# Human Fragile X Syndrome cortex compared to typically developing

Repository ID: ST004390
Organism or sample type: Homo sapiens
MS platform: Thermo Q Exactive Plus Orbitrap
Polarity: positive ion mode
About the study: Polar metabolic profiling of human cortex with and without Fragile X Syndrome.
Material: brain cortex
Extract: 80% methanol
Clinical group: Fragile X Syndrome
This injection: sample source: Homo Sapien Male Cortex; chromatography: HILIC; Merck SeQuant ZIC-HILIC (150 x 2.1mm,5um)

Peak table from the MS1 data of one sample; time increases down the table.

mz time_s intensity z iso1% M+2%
144.138 555 8.0e4 - - -
124.041 555 7.9e4 - - -
204.087 556 2.8e5 - - -
212.087 556 2.6e5 - - -
138.055 556 2.0e5 - - -
314.075 556 1.5e5 - - -
109.076 556 1.0e5 - - -
290.171 556 1.0e5 - - -
125.038 556 8.4e4 - - -
298.052 556 8.4e4 - - -
126.103 558 1.7e5 - - -
618.449 558 1.6e5 - - -
620.100 558 1.0e5 - - -
309.111 558 9.8e4 - - -
618.573 558 9.0e4 - - -
274.092 558 7.7e4 - - -
317.218 558 5.2e4 - - -
260.053 559 2.9e5 - - -
112.112 559 2.3e5 - - -
365.105 559 1.5e5 - - -
712.435 559 1.2e5 - - -
282.035 559 1.1e5 - - -
300.059 559 8.7e4 - - -
363.187 559 7.6e4 - - -
275.171 561 5.7e5 1 14 -
303.177 561 3.0e5 - - -
347.229 561 2.4e5 - - -
234.077 561 2.2e5 - - -
250.051 561 1.6e5 - - -
261.155 561 1.6e5 - - -
284.085 561 1.6e5 - - -
664.874 561 1.0e5 - - -
241.985 561 9.9e4 - - -
83.050 561 5.8e4 - - -
159.149 562 4.0e5 - - -
623.131 562 1.4e5 - - -
213.048 562 9.2e4 - - -
158.165 562 7.4e4 - - -
157.134 562 5.7e4 - - -
176.067 564 4.4e5 - - -
204.134 564 3.0e5 - - -
664.540 564 2.1e5 - - -
343.012 564 1.6e5 - - -
205.022 564 1.4e5 - - -
263.013 564 1.2e5 - - -
150.058 564 7.9e4 - - -
164.008 565 6.2e5 - - -
262.151 565 4.1e5 - - -
234.145 565 3.0e5 - - -
120.966 565 1.6e5 - - -
100.076 565 1.4e5 - - -
191.139 565 1.2e5 - - -
383.105 565 1.1e5 - - -
185.990 565 9.5e4 - - -
288.119 565 9.2e4 - - -
466.020 565 8.5e4 - - -
289.162 565 8.1e4 - - -
179.982 565 7.0e4 - - -
148.072 567 2.9e5 - - -
232.140 567 2.7e5 - - -
118.123 567 7.8e4 - - -
446.046 567 7.5e4 - - -
766.467 567 7.3e4 - - -
305.145 567 6.8e4 - - -
112.095 567 6.2e4 - - -
262.103 568 5.8e5 1 11 -
617.948 568 3.7e5 - - -
291.064 568 7.7e4 - - -
255.064 568 6.8e4 - - -
98.060 568 5.7e4 - - -
305.027 569 3.0e5 - - -
220.004 569 2.4e5 - - -
191.066 569 1.9e5 - - -
212.087 569 8.9e4 - - -
125.071 569 8.0e4 - - -
174.076 569 6.8e4 - - -
353.114 569 5.4e4 - - -
118.082 569 5.2e4 - - -
618.198 571 2.8e5 - - -
292.114 571 1.9e5 - - -
143.030 571 1.6e5 - - -
191.103 571 1.6e5 - - -
424.064 571 1.4e5 - - -
706.081 571 1.4e5 - - -
589.028 571 6.6e4 - - -
133.101 571 5.8e4 - - -
159.157 571 5.1e4 - - -
142.021 571 4.9e4 - - -
330.129 572 1.8e5 - - -
545.987 572 1.2e5 - - -
422.978 572 1.2e5 - - -
291.130 572 4.7e4 - - -
259.092 574 1.2e5 - - -
349.054 574 1.1e5 - - -
335.064 574 7.8e4 - - -
156.158 574 6.5e4 - - -
188.130 574 5.4e4 - - -
235.092 575 4.3e5 - - -
384.150 575 3.4e5 1 16 -
299.970 575 1.3e5 - - -
